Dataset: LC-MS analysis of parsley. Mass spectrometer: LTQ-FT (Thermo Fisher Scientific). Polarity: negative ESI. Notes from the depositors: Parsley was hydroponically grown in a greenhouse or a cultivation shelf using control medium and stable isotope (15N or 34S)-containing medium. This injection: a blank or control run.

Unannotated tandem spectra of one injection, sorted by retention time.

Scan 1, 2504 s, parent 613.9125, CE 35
Mz = np.array([604.711,601.756,596.397,595.539,590.346,582.170,577.761,569.711,568.770,567.853,565.122,546.245,533.993,529.808,395.381])
int = np.array([100,46,33,16,18,47,23,35,20,30,50,22,31,29,15])

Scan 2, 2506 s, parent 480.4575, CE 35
Mz = np.array([465.895,464.233,462.900,461.866,451.341,443.892,434.333,431.043,406.747,395.951,384.167,379.196,348.287,214.229,169.123])
int = np.array([45,24,58,48,56,20,30,44,100,30,71,52,26,25,50])

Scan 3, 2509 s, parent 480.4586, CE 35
Mz = np.array([471.909,471.198,462.905,461.891,457.403,444.252,436.102,435.019,434.130,425.028,392.977,389.708,356.249,309.242])
int = np.array([83,100,37,44,45,35,22,74,56,33,31,25,20,38])

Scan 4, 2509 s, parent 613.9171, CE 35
Mz = np.array([591.246,569.956,567.916,567.279,564.347,555.343,552.228,549.968,545.993,539.554,515.944,498.189,484.334,359.170,340.016])
int = np.array([100,22,38,21,11,30,67,41,25,14,31,32,18,15,21])

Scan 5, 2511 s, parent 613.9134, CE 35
Mz = np.array([595.353,590.760,569.354,567.863,540.769,525.449,355.024])
int = np.array([6,100,14,37,6,16,9])

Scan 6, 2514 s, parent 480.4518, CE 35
Mz = np.array([463.070,462.048,445.861,442.041,436.982,436.158,434.964,433.894,419.040,417.209,389.358,386.763,384.893,332.915,293.365,276.222,219.096])
int = np.array([15,40,37,24,38,24,13,100,12,12,11,11,19,13,20,16,20])

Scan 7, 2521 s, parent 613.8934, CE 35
Mz = np.array([595.607,569.650,567.714,556.348,546.011,525.910,482.091])
int = np.array([58,24,19,100,37,21,85])

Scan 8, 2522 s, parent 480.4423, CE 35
Mz = np.array([471.356,465.032,461.921,450.109,444.097,440.890,437.171,436.254,434.777,433.951,416.762,406.910,395.938,257.078,177.067,168.861])
int = np.array([29,27,19,12,22,21,10,16,18,100,18,10,23,19,14,36])

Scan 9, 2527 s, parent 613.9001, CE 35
Mz = np.array([604.640,596.255,595.583,582.379,571.046,569.760,567.919,548.786,542.033,525.584,503.953,493.296,442.022,437.308,372.143])
int = np.array([14,100,15,27,27,61,26,37,14,56,17,32,15,94,31])

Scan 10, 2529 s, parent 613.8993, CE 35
Mz = np.array([604.671,600.036,599.069,595.665,584.510,582.387,581.404,575.602,571.243,567.505,561.024,550.305,547.521,521.543,375.011])
int = np.array([100,20,16,15,27,24,41,14,35,24,18,48,16,19,37])

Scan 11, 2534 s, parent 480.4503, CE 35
Mz = np.array([466.004,463.161,462.071,451.403,436.676,436.034,435.270,433.937,423.169,418.694,407.004,381.262,354.302,333.925,279.311])
int = np.array([37,47,100,48,84,32,22,76,9,17,13,12,13,14,9])

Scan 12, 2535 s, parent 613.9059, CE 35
Mz = np.array([595.901,591.877,590.274,578.414,576.958,570.648,567.544,551.628,538.958,533.378,524.144])
int = np.array([63,23,15,100,34,13,68,16,30,42,46])

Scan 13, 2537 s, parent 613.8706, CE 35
Mz = np.array([596.185,595.476,567.980,545.619,525.867,477.532,385.186,310.953])
int = np.array([73,91,100,25,66,39,83,28])

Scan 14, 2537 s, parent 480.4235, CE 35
Mz = np.array([471.497,462.688,461.919,460.041,455.852,444.257,440.658,435.980,434.846,433.887,420.107,412.993,411.883,406.011,390.764,383.904,346.235,334.934,300.883])
int = np.array([70,100,57,37,11,47,10,51,72,46,10,18,14,13,25,61,37,13,13])

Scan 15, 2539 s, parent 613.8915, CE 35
Mz = np.array([605.649,604.278,599.706,596.204,595.256,591.287,580.329,575.573,570.192,567.035,533.334,528.777,523.922,518.823,463.895,388.361])
int = np.array([56,60,18,60,100,14,25,91,21,17,28,28,18,15,15,17])

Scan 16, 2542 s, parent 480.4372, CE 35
Mz = np.array([462.717,461.532,434.096,419.269,417.227,407.104,395.080,378.856,282.134,257.005,151.995])
int = np.array([8,93,100,11,10,16,6,18,12,19,10])

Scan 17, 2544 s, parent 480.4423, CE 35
Mz = np.array([464.825,462.926,462.043,459.884,444.302,437.790,435.953,434.088,426.653,411.996,396.966,391.689,390.095,387.337,380.025,369.162,367.186,354.910,344.053,312.380,305.151,280.741,149.982])
int = np.array([27,100,31,17,9,21,44,67,11,46,10,12,18,17,16,14,11,50,17,23,9,18,26])

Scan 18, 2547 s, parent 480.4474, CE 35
Mz = np.array([471.178,470.576,463.295,461.709,450.007,444.505,436.534,435.173,433.920,432.728,420.122,418.330,411.944,409.043,363.900,333.929,330.988,304.820,281.023,239.008,196.896,172.959])
int = np.array([9,100,13,15,11,10,14,18,25,10,8,6,6,15,6,15,18,10,12,11,7,5])

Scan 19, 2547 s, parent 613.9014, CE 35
Mz = np.array([595.375,577.034,573.741,568.389,560.965,552.485,550.016,540.227,539.530,529.534,525.781,505.992,433.388])
int = np.array([19,32,100,24,75,22,75,37,24,50,30,26,51])

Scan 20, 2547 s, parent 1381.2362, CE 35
Mz = np.array([1363.836,1350.400])
int = np.array([100,42])

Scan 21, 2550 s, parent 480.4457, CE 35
Mz = np.array([466.351,462.109,460.892,445.318,443.987,436.029,434.800,433.723,419.315,412.789,370.214,360.991])
int = np.array([98,100,48,21,19,32,23,25,19,30,44,26])

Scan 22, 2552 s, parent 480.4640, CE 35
Mz = np.array([471.933,463.009,461.983,460.149,445.076,444.300,435.436,434.008,432.344,420.143,412.973,393.011,377.387,359.717,289.051,169.049])
int = np.array([6,6,11,23,26,9,21,100,38,26,14,16,7,10,6,19])

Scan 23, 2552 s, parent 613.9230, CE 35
Mz = np.array([608.911,605.120,599.098,595.874,590.975,585.998,583.936,579.168,576.845,569.795,568.790,555.836,532.168,516.115,454.263,339.167,283.136,230.082])
int = np.array([60,63,65,69,44,23,36,100,21,28,19,25,30,71,27,54,19,73])

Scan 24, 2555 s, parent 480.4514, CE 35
Mz = np.array([471.684,462.680,462.034,457.367,441.784,436.929,435.214,434.163,421.153,418.758,412.055,392.098,377.345,346.129,331.225])
int = np.array([36,44,69,12,55,100,66,74,36,19,13,58,17,16,33])

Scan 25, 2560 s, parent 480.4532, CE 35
Mz = np.array([463.041,461.907,451.136,436.748,435.039,433.799,423.925,418.914,411.968,393.171,384.133,350.260,346.329,330.681,289.991,281.326,260.968])
int = np.array([58,34,37,88,35,100,23,44,13,10,8,18,22,11,8,14,8])

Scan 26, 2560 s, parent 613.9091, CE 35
Mz = np.array([598.489,595.829,583.972,581.649,577.366,570.573,568.286,567.313,556.068,511.520,476.208,314.799])
int = np.array([8,100,10,31,36,10,20,26,18,47,9,52])

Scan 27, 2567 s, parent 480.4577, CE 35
Mz = np.array([471.399,462.954,461.920,458.674,445.228,438.869,437.048,436.018,435.124,434.154,417.847,408.342,406.910,367.798])
int = np.array([28,100,45,21,11,25,24,21,38,34,28,10,12,15])

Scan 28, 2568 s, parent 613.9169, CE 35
Mz = np.array([603.996,595.442,590.413,586.882,584.045,570.301,568.038,555.985,554.426,545.680,541.870,536.460,526.595,524.251,507.894,285.289])
int = np.array([35,100,20,23,12,46,14,12,35,10,26,15,50,28,9,12])

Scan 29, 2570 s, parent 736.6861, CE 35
Mz = np.array([722.707,718.961,718.328,715.275,698.018,691.397,690.138,681.538,668.687,392.319])
int = np.array([23,13,100,20,30,65,33,12,21,9])

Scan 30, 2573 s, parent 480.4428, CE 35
Mz = np.array([471.800,462.148,450.197,444.884,444.205,436.075,435.031,434.283,412.388,389.899,388.214,330.986,327.909,280.941,207.094])
int = np.array([21,19,11,25,11,13,100,99,15,16,16,30,16,27,15])

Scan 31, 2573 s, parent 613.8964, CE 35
Mz = np.array([604.179,595.725,568.097,556.729,545.829,540.329,483.189,481.748,478.017,383.215])
int = np.array([80,100,59,19,21,11,28,42,10,8])

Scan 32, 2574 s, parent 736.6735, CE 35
Mz = np.array([728.276,718.745,717.055,708.792,699.890,694.483,691.239,690.617,615.363,613.925,503.131])
int = np.array([15,100,8,40,7,62,26,33,48,19,10])

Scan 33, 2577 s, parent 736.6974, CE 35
Mz = np.array([718.808,704.109,692.105,690.820,682.867,670.874,636.723,630.251,529.469,399.177,373.038,264.893])
int = np.array([19,100,15,79,40,26,32,19,12,52,19,45])

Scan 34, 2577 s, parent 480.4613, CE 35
Mz = np.array([470.879,463.511,462.886,461.904,452.876,451.362,450.687,445.242,436.011,434.051,420.216,384.034,292.899,281.173,273.123,235.175])
int = np.array([48,24,45,100,20,18,21,21,28,80,23,59,14,20,17,32])

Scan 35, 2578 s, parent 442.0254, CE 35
Mz = np.array([438.055,426.808,424.335,405.178,401.354,398.933,398.002,395.988,382.228,380.684,376.993,374.062,353.885,346.187])
int = np.array([12,14,23,9,13,9,100,42,13,7,13,21,15,20])

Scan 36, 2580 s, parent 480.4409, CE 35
Mz = np.array([463.679,461.819,451.881,440.852,436.010,435.365,434.242,413.453,412.751,406.696,384.134,350.941,338.070,332.067,301.000,284.941,201.070,178.975])
int = np.array([32,100,20,40,45,60,81,30,17,14,35,54,40,12,24,19,40,19])

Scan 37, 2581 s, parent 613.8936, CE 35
Mz = np.array([596.025,595.029,590.992,577.180,568.910,554.322,545.792,510.327,471.170,455.323,426.967])
int = np.array([51,24,36,88,46,100,25,17,50,38,83])

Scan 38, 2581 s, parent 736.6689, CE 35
Mz = np.array([734.553,726.925,700.932,690.892,690.141,671.966,668.877,648.103,643.772,634.910,603.800])
int = np.array([13,68,20,100,22,21,20,62,24,58,33])

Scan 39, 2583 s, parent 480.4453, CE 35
Mz = np.array([464.352,463.056,461.971,457.768,452.681,450.902,445.180,444.209,441.187,436.276,435.098,434.293,419.253,417.941,391.267,385.032,361.072,255.113,223.849,169.072])
int = np.array([38,63,100,55,38,40,16,37,47,70,36,88,15,18,35,66,17,49,15,21])

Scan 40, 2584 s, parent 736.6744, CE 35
Mz = np.array([718.989,718.076,692.876,690.970,662.983])
int = np.array([100,30,76,45,40])
